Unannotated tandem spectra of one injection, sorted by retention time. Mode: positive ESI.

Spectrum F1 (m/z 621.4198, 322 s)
<m_z>540.007 621.419</m_z>
<I>1.0 100.0</I>

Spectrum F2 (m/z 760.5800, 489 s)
<m_z>254.143 257.248 265.164 276.157 301.274 302.278 309.191 352.897 354.895 430.914 667.499 699.953 707.966 708.469 708.970 710.443 710.945 711.447 711.948 743.552 758.576 760.579</m_z>
<I>6.9 22.5 7.3 7.9 47.9 8.4 7.1 47.4 13.8 12.3 9.9 7.9 16.3 25.0 8.9 100.0 80.0 29.8 10.3 14.2 6.8 86.5</I>

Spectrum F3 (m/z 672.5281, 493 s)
<m_z>257.248 258.251 265.166 301.274 302.279 309.190 352.897 353.219 367.233 399.183 411.259 505.296 579.449 580.454 612.399 622.393 622.894 623.393 655.502 656.505 669.438 672.527</m_z>
<I>63.5 11.9 15.6 100.0 29.6 22.0 14.7 14.5 10.2 11.7 24.8 11.4 10.1 11.2 9.5 76.9 67.0 28.3 30.2 12.9 9.1 76.5</I>

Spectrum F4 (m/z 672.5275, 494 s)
<m_z>257.249 258.253 265.165 301.274 302.277 303.277 309.193 310.192 345.301 353.217 389.330 411.259 433.351 520.354 521.405 579.449 622.390 622.893 623.394 655.500 656.502 672.525</m_z>
<I>41.8 7.8 20.1 100.0 24.2 10.4 17.4 10.8 11.7 12.2 8.4 14.6 7.6 8.0 10.5 17.9 52.6 47.8 12.1 18.9 9.2 55.2</I>

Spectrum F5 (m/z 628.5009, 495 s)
<m_z>257.247 258.250 265.166 281.196 282.197 301.274 302.278 309.191 345.300 352.900 355.153 357.148 367.233 535.423 536.425 578.365 578.866 611.475 612.480 624.631 625.627 628.499</m_z>
<I>44.6 20.7 9.6 6.9 7.6 100.0 24.1 9.6 10.0 7.3 11.7 11.4 12.1 17.2 7.6 26.6 11.1 27.0 10.6 11.7 8.7 28.6</I>

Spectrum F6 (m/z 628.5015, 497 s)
<m_z>257.248 258.252 265.164 276.876 301.276 302.277 309.189 310.192 320.865 352.897 355.151 357.147 367.234 535.418 536.424 578.367 578.864 611.473 612.476 624.628 625.633 628.500</m_z>
<I>57.8 8.5 15.3 9.5 100.0 38.5 16.3 10.6 10.2 20.0 20.7 23.8 18.2 36.0 10.3 12.2 28.2 29.1 7.7 11.9 12.8 49.1</I>

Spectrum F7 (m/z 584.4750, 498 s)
<m_z>257.248 258.252 265.164 274.878 301.275 302.277 311.127 323.208 345.300 357.082 363.306 421.915 451.363 491.393 492.398 534.338 534.845 567.451 568.453 581.327 582.334 582.583</m_z>
<I>64.5 7.1 22.3 6.5 100.0 19.1 11.7 21.7 18.1 7.1 6.3 20.0 6.8 20.0 9.3 20.6 9.6 14.0 9.0 12.8 6.2 6.8</I>

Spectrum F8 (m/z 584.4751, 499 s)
<m_z>254.140 257.248 258.250 265.165 282.281 301.274 302.278 311.125 323.205 345.303 347.151 371.228 441.202 451.365 491.396 492.400 534.340 534.835 567.446 568.453 581.326 584.475</m_z>
<I>7.2 40.8 10.4 18.0 8.9 100.0 28.0 10.2 21.7 7.2 7.4 7.2 7.6 8.9 16.3 9.6 12.7 13.2 28.3 13.6 8.9 28.0</I>

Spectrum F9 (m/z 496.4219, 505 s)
<m_z>257.248 258.257 280.076 283.175 293.194 301.275 302.013 339.158 357.148 358.150 359.145 362.924 365.170 382.175 412.276 421.351 436.151 462.310 479.395 480.399 494.570</m_z>
<I>32.0 10.5 8.7 18.9 9.7 16.3 9.7 10.0 100.0 47.5 9.7 16.5 12.3 20.7 8.9 11.0 11.3 9.2 23.1 9.2 18.1</I>

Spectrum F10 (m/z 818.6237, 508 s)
<m_z>257.248 258.253 265.165 274.881 301.274 302.277 309.190 352.899 354.897 410.854 430.914 441.267 499.314 521.403 583.443 627.472 654.601 667.500 668.504 801.596 802.598 818.622</m_z>
<I>22.9 5.0 11.2 11.2 52.8 10.8 18.0 13.1 9.0 6.8 8.6 5.3 5.8 5.2 6.7 8.4 7.1 15.7 7.7 14.7 8.3 100.0</I>

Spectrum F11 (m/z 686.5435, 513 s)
<m_z>257.248 258.250 265.166 276.878 281.196 301.274 302.278 309.192 345.299 357.147 367.233 389.327 390.327 477.380 495.390 535.422 536.427 669.517 670.518 682.563 683.567 686.543</m_z>
<I>34.2 12.1 8.8 4.3 7.2 100.0 23.1 9.2 5.6 5.8 11.2 7.0 4.3 5.5 4.8 17.5 8.0 13.5 8.4 6.7 5.9 46.3</I>

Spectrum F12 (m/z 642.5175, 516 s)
<m_z>257.248 258.251 265.166 283.264 301.274 302.277 323.207 324.209 339.158 345.299 346.304 355.071 363.311 381.251 433.352 451.362 491.395 492.398 625.489 626.496 639.410 642.516</m_z>
<I>54.9 17.9 23.7 6.4 100.0 27.9 14.3 7.0 3.9 9.3 5.0 4.1 4.4 4.3 13.4 8.3 27.4 7.7 17.8 6.7 7.0 28.8</I>

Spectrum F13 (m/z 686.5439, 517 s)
<m_z>257.247 258.253 265.165 274.881 301.274 302.278 309.190 339.156 345.301 357.147 367.232 368.237 389.252 447.294 535.421 563.377 669.518 679.462 682.557 683.436 684.440 686.541</m_z>
<I>38.2 7.6 17.1 11.3 100.0 21.0 16.2 10.6 9.2 16.7 10.9 7.5 11.0 9.6 15.0 7.7 23.1 10.9 9.1 9.3 11.6 37.0</I>

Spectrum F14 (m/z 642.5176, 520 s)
<m_z>257.248 258.252 265.164 283.263 301.275 302.277 307.210 323.208 345.299 346.307 363.310 371.162 433.353 451.363 491.394 492.398 625.488 626.492 635.958 639.408 640.585 642.517</m_z>
<I>68.9 22.8 14.4 20.0 100.0 21.6 7.0 21.5 20.4 7.2 12.6 6.8 7.2 16.6 35.4 12.5 29.8 16.6 6.1 21.9 11.4 30.5</I>

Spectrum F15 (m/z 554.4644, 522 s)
<m_z>257.248 258.251 275.259 301.274 302.279 345.302 346.302 355.071 356.070 357.147 361.293 363.310 403.342 404.347 479.391 537.436 550.630 551.357 551.470 551.633 552.361 552.636</m_z>
<I>100.0 17.0 7.7 47.0 12.8 10.0 8.1 5.5 5.5 13.4 10.0 6.2 35.0 15.7 8.5 18.9 62.5 26.6 5.6 61.2 14.7 7.9</I>

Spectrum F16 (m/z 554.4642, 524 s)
<m_z>257.248 258.251 259.256 301.275 302.276 345.302 346.305 355.070 357.145 361.297 363.313 403.342 404.345 421.353 479.397 537.436 538.440 550.628 551.357 551.633 552.360 552.636</m_z>
<I>87.0 38.0 4.9 77.0 21.8 11.6 8.9 6.0 10.1 5.1 6.7 43.4 10.7 10.0 7.1 17.3 10.5 100.0 30.3 40.4 5.7 11.1</I>

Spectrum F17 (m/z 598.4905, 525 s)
<m_z>257.248 258.253 279.181 301.274 302.279 303.281 309.279 311.290 337.103 351.348 355.154 447.372 448.371 511.402 581.464 582.463 594.814 595.281 595.344 595.382 596.387 598.494</m_z>
<I>25.4 6.0 30.6 100.0 27.4 4.8 5.7 5.3 6.7 4.8 5.0 13.8 6.6 5.0 7.2 6.5 5.4 5.4 4.8 30.9 10.7 11.1</I>

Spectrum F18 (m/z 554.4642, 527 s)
<m_z>257.249 258.251 267.000 283.266 301.274 345.299 352.899 355.072 357.144 363.309 371.229 403.341 404.345 473.339 537.438 538.435 550.630 551.355 551.632 552.363 552.640 554.465</m_z>
<I>45.5 16.0 7.1 10.8 35.2 7.4 5.9 6.7 9.4 8.6 7.2 24.9 10.1 6.4 13.0 8.4 100.0 40.2 38.7 17.5 10.3 6.7</I>

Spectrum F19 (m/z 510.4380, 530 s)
<m_z>257.249 301.274 302.279 343.128 359.316 360.316 371.164 372.162 435.214 470.253 501.604 507.331 508.184 508.334 508.585</m_z>
<I>12.1 100.0 23.6 6.9 41.4 7.3 17.8 14.0 7.1 6.3 7.1 53.5 8.4 27.2 12.5</I>

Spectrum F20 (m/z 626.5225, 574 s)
<m_z>279.183 285.279 286.283 301.276 302.279 311.294 329.306 330.309 352.897 373.330 417.357 430.915 435.369 475.400 609.495 622.028 622.423 623.029 623.395 624.585 624.631 626.520</m_z>
<I>8.8 66.4 12.5 17.4 6.8 8.4 100.0 27.3 7.4 8.7 5.2 6.7 5.0 13.8 6.8 25.6 6.4 10.3 7.5 6.0 27.5 11.7</I>

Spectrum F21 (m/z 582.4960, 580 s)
<m_z>285.279 286.283 298.310 311.126 311.296 329.305 330.238 371.230 373.335 377.213 431.373 443.211 449.090 565.468 569.137 578.381 578.664 579.386 579.498 579.669 580.497 580.603</m_z>
<I>100.0 24.9 5.7 10.5 7.4 13.3 5.7 5.5 6.3 6.3 11.5 6.3 5.7 5.9 5.3 7.5 7.4 5.9 29.8 10.5 12.0 10.9</I>

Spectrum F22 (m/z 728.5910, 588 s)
<m_z>265.165 285.280 286.282 323.208 325.218 329.306 330.309 352.896 373.330 430.913 447.292 461.385 479.396 503.318 519.428 520.428 538.986 561.359 711.563 712.564 726.493 728.592</m_z>
<I>21.0 100.0 25.8 12.9 9.2 70.3 23.9 7.5 10.6 14.4 10.6 12.8 7.6 11.9 18.0 13.4 9.8 6.9 9.5 7.7 6.9 24.6</I>

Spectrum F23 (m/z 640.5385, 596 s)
<m_z>249.158 283.263 284.264 285.279 286.282 304.293 311.295 312.296 320.867 329.305 330.308 367.189 373.333 431.375 432.379 623.510 636.439 636.599 636.640 637.388 638.608 640.537</m_z>
<I>4.6 12.9 7.0 100.0 28.1 5.2 13.6 6.2 5.7 27.1 7.6 5.6 8.3 14.5 4.6 5.2 5.7 6.7 8.0 11.1 15.8 7.3</I>

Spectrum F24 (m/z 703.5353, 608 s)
<m_z>285.279 294.939 342.218 362.927 380.246 389.253 409.269 409.769 438.289 447.294 467.311 467.810 496.331 496.832 505.336 525.351 525.853 554.374 563.379 621.421 679.462 703.536</m_z>
<I>1.3 2.2 1.0 1.2 2.2 1.7 2.0 1.4 2.8 3.2 2.2 1.8 1.8 1.0 2.5 1.0 1.0 1.0 2.0 2.3 2.6 100.0</I>

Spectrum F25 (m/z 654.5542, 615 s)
<m_z>271.264 285.280 286.281 294.938 311.295 329.211 329.306 330.309 352.897 362.926 385.180 386.182 387.347 388.352 445.387 650.459 651.423 651.497 651.554 652.415 652.557 652.779</m_z>
<I>10.1 22.4 12.5 10.8 16.8 7.8 100.0 29.1 12.2 11.0 56.1 10.5 32.2 7.9 9.1 8.1 19.8 7.2 24.5 7.3 16.9 13.6</I>

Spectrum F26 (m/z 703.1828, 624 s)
<m_z>273.188 302.208 351.226 380.248 389.252 409.268 409.770 438.289 438.790 447.294 467.310 467.811 496.332 496.832 505.337 525.352 525.854 554.374 563.378 583.394 621.420 679.463</m_z>
<I>63.4 34.6 27.7 57.6 68.3 100.0 33.2 82.3 42.7 97.3 99.5 49.1 67.4 49.5 63.6 56.6 34.9 31.8 62.6 30.0 70.4 79.5</I>

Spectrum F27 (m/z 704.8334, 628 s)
<m_z>247.831 273.187 302.209 351.226 380.246 389.252 409.267 409.770 438.289 438.790 447.294 467.310 467.812 496.331 496.833 505.336 525.352 554.372 563.378 621.420 679.462 680.465</m_z>
<I>29.3 48.4 33.0 30.2 69.7 69.8 88.5 34.2 100.0 49.5 88.8 90.7 50.9 64.9 38.5 61.4 56.7 30.6 61.9 63.9 77.8 33.7</I>

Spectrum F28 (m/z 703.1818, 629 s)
<m_z>247.831 273.188 302.208 351.226 380.247 389.252 409.268 409.770 438.289 438.790 447.295 467.310 467.811 496.331 496.832 505.336 525.352 554.373 563.378 621.422 679.463 680.465</m_z>
<I>37.8 51.5 36.9 31.7 58.3 57.0 100.0 37.8 93.9 39.7 86.3 81.3 41.6 69.3 33.1 73.3 47.9 37.5 53.4 66.9 71.9 26.8</I>

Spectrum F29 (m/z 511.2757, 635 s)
<m_z>356.084 399.163 406.311 417.173 470.249 471.253 472.248 473.250 488.260 489.262 490.258 491.260 498.256 499.259 500.252 507.331 508.335 508.582 509.341 509.381 509.455 511.276</m_z>
<I>3.3 2.7 10.1 4.6 100.0 32.7 42.3 10.4 43.7 14.2 15.0 2.8 14.0 5.4 8.8 23.1 7.3 3.7 3.3 4.6 18.8 14.6</I>

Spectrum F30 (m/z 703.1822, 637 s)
<m_z>247.830 273.188 351.225 380.246 380.748 389.252 409.268 409.770 438.289 438.790 447.294 467.309 467.811 496.331 496.833 505.335 525.352 525.855 554.373 563.379 621.420 679.463</m_z>
<I>36.0 43.6 28.5 71.0 27.2 45.3 82.4 37.4 100.0 39.6 83.7 77.8 33.8 74.6 38.4 71.9 50.3 29.9 34.9 55.1 64.2 73.1</I>

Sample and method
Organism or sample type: Fungus (unidentified, possibly Aspergillus)
Setting: brine lake
Accession: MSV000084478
